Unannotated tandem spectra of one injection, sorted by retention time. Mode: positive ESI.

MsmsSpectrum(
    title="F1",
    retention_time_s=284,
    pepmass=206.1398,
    mz=[206.140,149.143],
    y=[999,209]
)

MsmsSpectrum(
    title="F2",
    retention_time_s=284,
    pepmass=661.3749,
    mz=[163.070,207.098,629.354,239.128,315.177,630.343,177.089,316.183,164.070,167.087],
    y=[999,811,717,596,478,450,392,384,349,325]
)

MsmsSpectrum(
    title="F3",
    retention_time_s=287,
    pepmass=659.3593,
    mz=[283.149,207.098,359.202,177.086,659.365,345.179,414.873,196.136,315.749,655.442],
    y=[999,833,763,745,270,201,201,180,180,178]
)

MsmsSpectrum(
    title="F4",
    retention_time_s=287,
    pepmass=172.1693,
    mz=[172.171,131.997,130.007,131.927,131.943,167.950,96.087],
    y=[999,258,215,202,172,157,144]
)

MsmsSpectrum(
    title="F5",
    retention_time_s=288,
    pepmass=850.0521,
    mz=[808.008,809.006,718.002,297.930,751.959,850.046,260.011,485.158,537.944,708.622],
    y=[999,517,298,257,254,234,215,182,179,176]
)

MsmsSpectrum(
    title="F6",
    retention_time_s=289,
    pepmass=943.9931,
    mz=[943.994,546.733,219.939,628.754,673.419,315.172,320.818,363.949,778.967,673.342],
    y=[999,334,268,258,233,226,209,205,198,191]
)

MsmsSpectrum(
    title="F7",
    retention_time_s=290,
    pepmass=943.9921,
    mz=[943.986,762.832,612.798,812.326,253.146,611.767,765.919,652.783,736.966,419.146],
    y=[999,171,163,134,132,130,126,111,107,105]
)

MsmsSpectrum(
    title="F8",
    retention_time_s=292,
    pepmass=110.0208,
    mz=[110.022,87.011,99.014,82.994],
    y=[999,715,448,74]
)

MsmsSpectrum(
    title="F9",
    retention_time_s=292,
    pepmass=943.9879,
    mz=[943.991,423.770,591.158,690.031,242.991,321.245,909.114,470.542,382.164,755.140],
    y=[999,275,257,251,219,219,216,210,201,201]
)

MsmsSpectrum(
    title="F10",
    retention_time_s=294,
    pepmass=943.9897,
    mz=[943.990,398.236,651.104,898.278,388.222,511.671,907.006,290.848,858.842,882.436],
    y=[999,401,194,181,165,152,150,148,145,145]
)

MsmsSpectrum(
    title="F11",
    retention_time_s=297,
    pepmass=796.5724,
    mz=[421.319,376.259,422.323,377.264,292.201,378.274,398.239,302.185,409.294,294.120],
    y=[999,803,220,181,32,31,27,26,25,23]
)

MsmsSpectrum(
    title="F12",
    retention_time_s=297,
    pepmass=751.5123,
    mz=[376.260,398.245,377.267,177.082,238.125,302.183,502.018,749.555,319.973,505.233],
    y=[999,385,245,190,182,180,174,170,162,162]
)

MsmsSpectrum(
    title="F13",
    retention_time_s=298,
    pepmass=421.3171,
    mz=[376.261,421.317,377.261,302.188,209.132,378.270,362.400,262.060,376.209,99.990],
    y=[999,528,186,71,45,37,29,29,27,25]
)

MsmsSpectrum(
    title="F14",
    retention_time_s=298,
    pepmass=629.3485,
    mz=[207.099,283.157,315.183,555.096,290.156,347.249,423.908,297.236,532.232,283.125],
    y=[999,618,309,309,302,271,271,261,261,236]
)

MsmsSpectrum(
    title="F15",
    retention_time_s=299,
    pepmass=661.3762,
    mz=[283.152,315.178,207.101,177.089,316.183,284.152,209.109,629.352,163.072,178.092],
    y=[999,815,632,357,225,164,102,96,95,91]
)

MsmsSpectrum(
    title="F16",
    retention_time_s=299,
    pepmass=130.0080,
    mz=[88.980,98.511],
    y=[999,726]
)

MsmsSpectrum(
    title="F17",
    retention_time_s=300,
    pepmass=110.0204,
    mz=[110.018,87.005,99.012,81.935],
    y=[999,345,136,116]
)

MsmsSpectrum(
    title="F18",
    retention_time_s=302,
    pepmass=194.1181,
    mz=[194.115,176.044,155.141,171.939,135.044,148.937,162.079],
    y=[999,188,159,151,142,130,130]
)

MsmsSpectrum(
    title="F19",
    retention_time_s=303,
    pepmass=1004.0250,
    mz=[943.999,274.014,263.072,657.083,656.375,376.680,945.032,479.898,647.030,249.000],
    y=[999,206,183,170,160,145,142,140,140,135]
)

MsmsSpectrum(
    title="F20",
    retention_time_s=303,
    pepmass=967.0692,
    mz=[922.007,923.012,789.988,924.015,677.988,678.966,240.115,455.933,921.927,405.161],
    y=[999,234,107,76,51,38,35,35,35,32]
)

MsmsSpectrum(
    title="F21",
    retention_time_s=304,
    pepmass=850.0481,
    mz=[807.998,850.047,808.993,548.993,229.067,676.579,695.046,389.940,675.981,184.071],
    y=[999,583,385,283,277,235,215,212,212,209]
)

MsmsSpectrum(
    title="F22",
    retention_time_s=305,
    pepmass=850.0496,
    mz=[808.004,850.060,247.244,699.706,228.125,319.933,651.903,324.010,754.391,227.923],
    y=[999,636,360,323,304,270,264,254,239,223]
)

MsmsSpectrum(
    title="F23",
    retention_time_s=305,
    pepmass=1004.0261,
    mz=[943.998,944.984,196.078,882.842,343.180,644.795,957.740,228.117,264.977,962.507],
    y=[999,254,239,239,197,176,166,161,161,156]
)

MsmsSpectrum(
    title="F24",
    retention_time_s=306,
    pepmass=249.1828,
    mz=[249.187,204.120,189.159,155.072,193.089,121.094,101.063,207.133,214.040],
    y=[999,186,151,145,123,114,91,91,27]
)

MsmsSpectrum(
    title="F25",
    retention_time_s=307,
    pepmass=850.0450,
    mz=[808.004,850.051,809.015,491.062,403.268,676.017,216.968,675.966,140.064,591.549],
    y=[999,748,403,277,265,262,250,250,242,221]
)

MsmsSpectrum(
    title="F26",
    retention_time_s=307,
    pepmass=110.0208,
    mz=[87.001,77.998,81.941],
    y=[999,568,426]
)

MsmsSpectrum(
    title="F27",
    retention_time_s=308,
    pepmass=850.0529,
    mz=[808.010,850.044,809.000,397.092,720.829,431.942,339.930,257.873,810.067,438.190],
    y=[999,275,271,193,193,167,161,157,157,142]
)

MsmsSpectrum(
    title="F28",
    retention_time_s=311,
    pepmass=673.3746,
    mz=[359.201,207.098,283.148,177.088,673.376,377.216,437.196,253.139,360.207,178.094],
    y=[999,852,684,628,331,163,130,110,92,90]
)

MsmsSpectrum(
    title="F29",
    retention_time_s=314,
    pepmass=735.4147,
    mz=[207.098,283.151,703.391,177.088,359.205,329.191,673.378,284.157,704.374,360.208],
    y=[999,996,463,451,399,195,160,157,115,93]
)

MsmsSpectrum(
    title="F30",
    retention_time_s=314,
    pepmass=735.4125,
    mz=[283.152,359.204,703.387,207.099,177.088,704.384,360.211,253.141,673.378,208.101],
    y=[999,870,855,793,690,275,207,165,156,139]
)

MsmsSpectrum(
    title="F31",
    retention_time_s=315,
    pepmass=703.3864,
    mz=[359.203,283.153,207.099,177.089,329.189,703.395,208.103,644.000,674.389,253.138],
    y=[999,796,710,442,377,334,215,203,194,186]
)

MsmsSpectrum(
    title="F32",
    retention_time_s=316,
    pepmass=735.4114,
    mz=[359.204,283.151,703.385,207.099,177.089,704.385,673.372,360.208,377.213,208.105],
    y=[999,817,750,707,451,231,218,142,127,112]
)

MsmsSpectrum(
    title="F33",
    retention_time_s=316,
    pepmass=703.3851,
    mz=[359.205,283.152,207.095,644.008,177.087,474.339,611.378,568.947,614.377,208.103],
    y=[999,689,636,419,370,247,247,230,218,201]
)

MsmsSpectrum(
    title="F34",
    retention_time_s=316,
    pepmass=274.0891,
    mz=[274.090,139.135,138.134,101.962,220.026,95.089,197.159,160.124,191.944,251.081],
    y=[999,768,271,250,236,225,198,166,147,111]
)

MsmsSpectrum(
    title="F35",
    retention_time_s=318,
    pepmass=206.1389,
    mz=[206.137,202.992,108.080,135.945,139.007,168.058],
    y=[999,243,151,137,119,44]
)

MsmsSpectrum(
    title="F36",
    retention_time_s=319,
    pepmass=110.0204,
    mz=[110.021,77.999,87.007,95.951],
    y=[999,275,258,183]
)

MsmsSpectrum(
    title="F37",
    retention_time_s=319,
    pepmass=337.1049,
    mz=[337.107,294.849,83.087,196.976,263.180,327.977,175.121,199.130,318.211,246.098],
    y=[999,119,115,104,76,73,72,71,63,61]
)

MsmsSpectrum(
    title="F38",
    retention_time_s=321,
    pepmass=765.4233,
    mz=[207.098,359.201,177.090,283.152,163.087,733.404,388.843,734.352,589.437,638.251],
    y=[999,862,768,479,280,266,210,204,169,166]
)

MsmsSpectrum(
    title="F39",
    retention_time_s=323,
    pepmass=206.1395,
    mz=[206.141,163.927,188.131,157.986,157.029],
    y=[999,159,156,155,42]
)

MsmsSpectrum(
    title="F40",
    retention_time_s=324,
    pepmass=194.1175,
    mz=[194.116,167.066,152.966,151.947,154.964,155.129],
    y=[999,170,152,140,135,123]
)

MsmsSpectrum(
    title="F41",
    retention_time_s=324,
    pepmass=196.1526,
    mz=[196.149,173.131,190.989,87.059,154.990,115.958,153.109,155.096,174.134,169.911],
    y=[999,632,389,318,318,239,218,218,161,103]
)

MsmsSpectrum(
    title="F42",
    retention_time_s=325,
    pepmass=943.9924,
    mz=[943.994,609.661,331.840,710.132,889.070,852.607,894.362,877.849,608.367,817.634],
    y=[999,273,234,216,199,193,193,181,175,175]
)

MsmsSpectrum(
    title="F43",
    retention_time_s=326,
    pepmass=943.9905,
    mz=[943.996,255.146,482.762,862.925,535.057,184.082,754.137,847.027,747.759,905.627],
    y=[999,206,199,194,187,180,175,146,141,137]
)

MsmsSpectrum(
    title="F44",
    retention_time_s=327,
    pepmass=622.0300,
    mz=[622.027,540.003,309.954,331.945,558.011,366.753,393.970,348.069,455.984,353.947],
    y=[999,128,80,67,52,51,48,44,44,41]
)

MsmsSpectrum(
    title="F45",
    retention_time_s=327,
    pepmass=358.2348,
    mz=[358.237,119.073,341.234,172.144,157.095,212.060,177.095,204.996,303.170,271.135],
    y=[999,91,72,64,61,60,56,55,53,50]
)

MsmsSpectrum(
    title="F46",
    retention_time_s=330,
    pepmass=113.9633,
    mz=[114.090,113.962,114.315],
    y=[999,411,36]
)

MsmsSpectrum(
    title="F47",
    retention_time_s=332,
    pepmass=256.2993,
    mz=[256.296,97.103,149.143,121.100,254.089,118.916,226.988,83.050,232.971,216.856],
    y=[999,303,271,262,262,199,185,175,163,149]
)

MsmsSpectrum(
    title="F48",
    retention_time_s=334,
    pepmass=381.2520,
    mz=[381.248,363.299,247.948,275.864,177.040,130.003,325.291,339.185,337.936,379.258],
    y=[999,168,165,159,157,154,137,122,109,107]
)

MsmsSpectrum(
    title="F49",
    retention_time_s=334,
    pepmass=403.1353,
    mz=[380.117,241.127,211.930,113.962,398.126,235.079,381.124,386.325,237.095,240.243],
    y=[999,555,429,390,198,184,173,167,149,142]
)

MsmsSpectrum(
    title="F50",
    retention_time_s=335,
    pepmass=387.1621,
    mz=[341.129,136.925,364.154,172.942,154.934,225.145,305.114,290.851,298.210,299.086],
    y=[999,533,404,318,311,235,231,212,210,201]
)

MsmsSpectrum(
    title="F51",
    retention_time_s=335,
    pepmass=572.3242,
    mz=[289.146,120.956,290.144,330.171,339.200,286.191,158.126,251.939,530.322,457.222],
    y=[999,155,102,76,63,57,50,47,44,43]
)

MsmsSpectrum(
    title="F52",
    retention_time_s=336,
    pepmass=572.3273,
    mz=[289.144,330.174,290.161,120.934,495.127,123.039,250.153,511.475,120.958,440.278],
    y=[999,141,111,70,64,60,60,60,59,58]
)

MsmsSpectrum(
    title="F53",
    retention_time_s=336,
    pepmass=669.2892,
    mz=[380.116,193.921,421.140,403.133,241.124,211.929,234.941,213.932,321.087,113.961],
    y=[999,774,642,629,581,524,451,360,355,314]
)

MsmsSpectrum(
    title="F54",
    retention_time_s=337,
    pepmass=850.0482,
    mz=[807.998,850.046,808.999,319.929,675.993,655.976,809.061,311.130,301.218,348.962],
    y=[999,345,210,70,70,68,53,49,46,45]
)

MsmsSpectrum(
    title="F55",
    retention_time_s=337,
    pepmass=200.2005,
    mz=[200.199,158.000,116.075,85.100,182.940,155.109,83.083,141.063,145.099,165.056],
    y=[999,703,311,246,231,228,191,181,163,156]
)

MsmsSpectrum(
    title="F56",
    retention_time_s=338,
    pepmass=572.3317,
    mz=[289.144,290.152,120.959,330.169,223.065,323.127,460.723,233.150,304.020,145.119],
    y=[999,142,127,110,63,51,51,50,50,47]
)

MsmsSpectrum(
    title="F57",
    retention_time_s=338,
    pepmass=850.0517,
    mz=[807.998,850.048,563.965,809.008,675.977,249.027,348.977,695.966,635.960,678.981],
    y=[999,186,161,114,113,63,61,61,57,55]
)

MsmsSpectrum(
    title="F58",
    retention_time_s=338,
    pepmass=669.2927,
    mz=[380.115,211.933,362.114,193.922,403.132,398.126,357.104,113.964,229.944,341.254],
    y=[999,972,847,824,718,483,478,414,381,326]
)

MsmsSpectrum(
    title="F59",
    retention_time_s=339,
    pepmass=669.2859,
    mz=[403.135,211.932,193.920,381.123,380.122,362.102,113.966,300.155,241.119,259.130],
    y=[999,887,802,738,671,599,572,545,437,396]
)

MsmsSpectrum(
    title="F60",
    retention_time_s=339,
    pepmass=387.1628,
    mz=[136.921,341.132,364.151,323.119,342.135,163.151,366.156,343.148,306.111,95.097],
    y=[999,652,646,448,331,315,302,289,278,273]
)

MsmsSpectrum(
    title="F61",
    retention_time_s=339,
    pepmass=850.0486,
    mz=[808.005,850.050,311.129,808.999,675.983,329.133,655.976,656.966,583.968,544.970],
    y=[999,361,250,193,191,131,125,119,110,107]
)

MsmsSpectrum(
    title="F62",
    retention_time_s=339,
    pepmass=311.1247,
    mz=[311.123,295.228,253.191,240.236,193.168,283.276,181.088,129.050,267.166,269.310],
    y=[999,327,186,174,160,104,99,87,68,57]
)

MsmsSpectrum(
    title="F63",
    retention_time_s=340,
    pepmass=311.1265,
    mz=[311.128,142.937,127.160,240.233,85.100,187.100,131.087,267.178,139.110,183.187],
    y=[999,584,249,232,203,200,192,192,177,166]
)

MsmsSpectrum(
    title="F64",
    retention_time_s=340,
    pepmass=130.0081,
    mz=[130.008,119.785],
    y=[999,44]
)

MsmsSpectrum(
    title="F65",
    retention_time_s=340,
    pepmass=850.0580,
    mz=[808.001,850.052,808.995,175.987,431.955,543.961,675.978,297.197,339.944,295.128],
    y=[999,297,275,187,179,171,140,117,107,104]
)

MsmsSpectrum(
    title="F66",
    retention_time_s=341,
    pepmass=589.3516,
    mz=[289.145,120.954,286.204,397.037,290.148,307.257,140.064,587.231,336.987,363.251],
    y=[999,353,201,198,189,172,162,152,150,150]
)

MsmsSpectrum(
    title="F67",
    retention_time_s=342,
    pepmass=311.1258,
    mz=[311.128,142.937,111.118,249.193,293.225,184.042,307.203,276.208,278.940,127.142],
    y=[999,230,189,189,167,152,140,127,116,110]
)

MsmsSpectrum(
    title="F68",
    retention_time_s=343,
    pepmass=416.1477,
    mz=[416.147,130.006,230.136,115.110,184.076,165.064,178.026,285.125,327.185,209.966],
    y=[999,283,249,204,204,179,159,151,147,141]
)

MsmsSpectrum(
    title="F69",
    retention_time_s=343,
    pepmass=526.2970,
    mz=[191.085,192.085,255.141,228.123,465.525,186.129,368.998,256.142,178.999,323.215],
    y=[999,195,194,148,131,121,102,85,84,76]
)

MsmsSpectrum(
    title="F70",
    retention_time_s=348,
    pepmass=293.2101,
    mz=[293.211,95.089,257.201,276.227,93.068,236.166,247.202,183.171,275.224,235.174],
    y=[999,461,328,314,284,262,262,257,237,229]
)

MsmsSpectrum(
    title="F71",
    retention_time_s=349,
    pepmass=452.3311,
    mz=[452.328,266.136,326.869,359.241,341.234,184.041,267.136,295.190,311.186,436.871],
    y=[999,174,82,61,58,45,42,40,40,36]
)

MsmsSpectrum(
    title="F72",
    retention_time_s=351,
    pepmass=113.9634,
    mz=[113.963,114.093],
    y=[999,961]
)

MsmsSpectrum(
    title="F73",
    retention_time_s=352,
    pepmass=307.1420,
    mz=[307.145,138.010,245.903,272.210,305.253,120.081,289.198,291.255,203.025,163.144],
    y=[999,150,150,111,105,96,88,87,84,61]
)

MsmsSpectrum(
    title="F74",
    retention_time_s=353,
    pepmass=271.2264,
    mz=[271.223,253.224,217.195,113.937,175.149,254.151,191.087,119.087,137.098,231.020],
    y=[999,421,359,208,204,190,153,145,145,140]
)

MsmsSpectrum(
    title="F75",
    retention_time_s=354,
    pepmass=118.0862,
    mz=[118.088,114.953],
    y=[999,22]
)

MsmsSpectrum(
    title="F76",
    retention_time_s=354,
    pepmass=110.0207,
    mz=[87.003,110.017],
    y=[999,354]
)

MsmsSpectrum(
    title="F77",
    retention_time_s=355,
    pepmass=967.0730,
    mz=[922.010,923.028,790.022,789.985,495.036,789.939,176.975,676.035,291.195,441.061],
    y=[999,156,100,70,69,65,61,61,58,58]
)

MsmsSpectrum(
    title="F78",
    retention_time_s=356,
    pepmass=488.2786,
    mz=[283.154,177.089,253.140,315.177,359.203,207.099,285.170,284.151,269.136,418.223],
    y=[999,761,754,575,518,499,285,233,182,179]
)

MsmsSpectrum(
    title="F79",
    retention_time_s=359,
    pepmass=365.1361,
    mz=[365.136,307.107,363.212,302.115,123.114,263.258,308.105,186.965,321.192],
    y=[999,162,120,110,97,90,75,72,33]
)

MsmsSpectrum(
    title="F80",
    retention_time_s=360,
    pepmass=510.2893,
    mz=[207.099,283.153,177.089,359.204,253.141,208.104,329.191,223.128,360.212,284.155],
    y=[999,765,589,324,175,101,98,91,82,78]
)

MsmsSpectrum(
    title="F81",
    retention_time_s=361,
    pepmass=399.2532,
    mz=[299.159,199.074,300.167,101.095,319.286,98.981,357.141,200.080,296.295,301.156],
    y=[999,485,187,162,72,57,51,50,50,50]
)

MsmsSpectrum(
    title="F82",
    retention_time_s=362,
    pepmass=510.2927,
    mz=[177.089,207.095,283.149,329.189,253.138,440.732,292.123,359.212,331.198,112.047],
    y=[999,891,823,374,341,330,307,300,258,235]
)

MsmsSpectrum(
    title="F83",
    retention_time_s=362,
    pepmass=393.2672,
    mz=[283.151,393.262,133.094,389.297,303.144,373.223,241.194,178.130,377.313,325.121],
    y=[999,852,481,435,426,408,380,371,371,344]
)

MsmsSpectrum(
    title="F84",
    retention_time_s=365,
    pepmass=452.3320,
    mz=[452.335,140.141,222.970,450.423,249.021,353.799,141.145,269.073,340.252,384.099],
    y=[999,231,129,127,126,115,112,110,100,93]
)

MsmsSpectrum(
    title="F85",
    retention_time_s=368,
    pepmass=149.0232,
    mz=[149.025,132.005],
    y=[999,116]
)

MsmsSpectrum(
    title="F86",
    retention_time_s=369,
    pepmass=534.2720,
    mz=[366.087,286.215,301.146,368.073,256.124,276.940,286.915,269.911,396.264,495.070],
    y=[999,605,600,487,420,405,384,369,318,297]
)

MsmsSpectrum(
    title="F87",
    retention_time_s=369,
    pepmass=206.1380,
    mz=[206.139,149.021],
    y=[999,182]
)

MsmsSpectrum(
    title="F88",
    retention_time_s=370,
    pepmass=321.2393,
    mz=[319.225,223.116,282.856,280.973,275.152,165.020,297.981,195.136,287.056,263.238],
    y=[999,411,390,381,364,351,292,275,263,246]
)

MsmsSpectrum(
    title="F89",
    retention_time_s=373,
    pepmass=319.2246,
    mz=[319.223,257.141,275.150,275.128,309.203,239.169,293.157,204.159,279.062,239.140],
    y=[999,253,220,173,167,144,140,134,134,127]
)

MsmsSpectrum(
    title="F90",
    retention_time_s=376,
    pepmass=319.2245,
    mz=[235.169,305.263,215.020,301.267,175.097,295.007,315.692],
    y=[999,882,676,549,529,519,137]
)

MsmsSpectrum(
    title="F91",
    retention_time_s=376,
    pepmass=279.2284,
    mz=[261.222,205.087,127.077,126.971,182.123,237.922,190.050,175.900,279.230,178.130],
    y=[999,884,842,801,677,603,594,529,512,495]
)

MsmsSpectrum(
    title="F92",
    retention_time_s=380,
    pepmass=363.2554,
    mz=[363.256,120.996,289.184,105.038,177.057,345.249,102.984,321.215,247.242,83.080],
    y=[999,940,434,406,355,337,247,226,195,160]
)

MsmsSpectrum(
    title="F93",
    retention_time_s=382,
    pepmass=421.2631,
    mz=[419.274,123.118,120.995,406.404,419.239,114.126,419.177,103.020,104.996,407.411],
    y=[999,875,580,340,321,259,231,228,214,209]
)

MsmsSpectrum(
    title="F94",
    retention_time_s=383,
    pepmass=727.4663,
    mz=[727.458,427.254,445.251,333.192,518.303,571.167,671.071,451.182,214.120,606.201],
    y=[999,233,215,123,116,116,110,109,107,106]
)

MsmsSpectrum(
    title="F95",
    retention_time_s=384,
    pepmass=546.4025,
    mz=[183.139,546.404,341.204,259.199,216.022,121.063,252.131,211.171,291.230,291.188],
    y=[999,980,269,233,224,212,209,193,188,178]
)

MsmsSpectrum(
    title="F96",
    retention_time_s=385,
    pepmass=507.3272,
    mz=[507.324,177.091,421.228,422.226,331.178,175.032,211.138,155.065,191.029,272.161],
    y=[999,74,67,66,62,60,60,55,49,47]
)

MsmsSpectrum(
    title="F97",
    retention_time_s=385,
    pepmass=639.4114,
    mz=[639.406,327.192,335.211,328.200,337.110,329.189,326.278,337.287,187.023,295.831],
    y=[999,314,95,94,91,81,79,75,72,65]
)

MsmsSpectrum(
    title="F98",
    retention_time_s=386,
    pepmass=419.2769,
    mz=[419.272,341.264,305.076,341.292,240.077,207.100,201.099,293.131,142.059,294.149],
    y=[999,125,91,66,65,62,62,61,59,58]
)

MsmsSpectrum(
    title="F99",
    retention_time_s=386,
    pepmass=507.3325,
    mz=[199.096,321.228,221.151,239.087,228.116,363.205,422.957,168.945,463.333,325.328],
    y=[999,999,918,873,861,804,781,769,723,700]
)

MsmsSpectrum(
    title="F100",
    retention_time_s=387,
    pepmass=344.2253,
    mz=[158.026,105.000,344.230,169.192,241.216,176.037,113.133,99.118,159.032,123.013],
    y=[999,992,588,494,435,404,281,181,176,142]
)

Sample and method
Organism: Homo sapiens
Mass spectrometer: maXis
Extract: methanol-water (4:1)
Clinical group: severe dental caries
Method: C18 reverse phase, ESI positive, maXis
Material: saliva
Dentition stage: Mixed
Title: Children Saliva
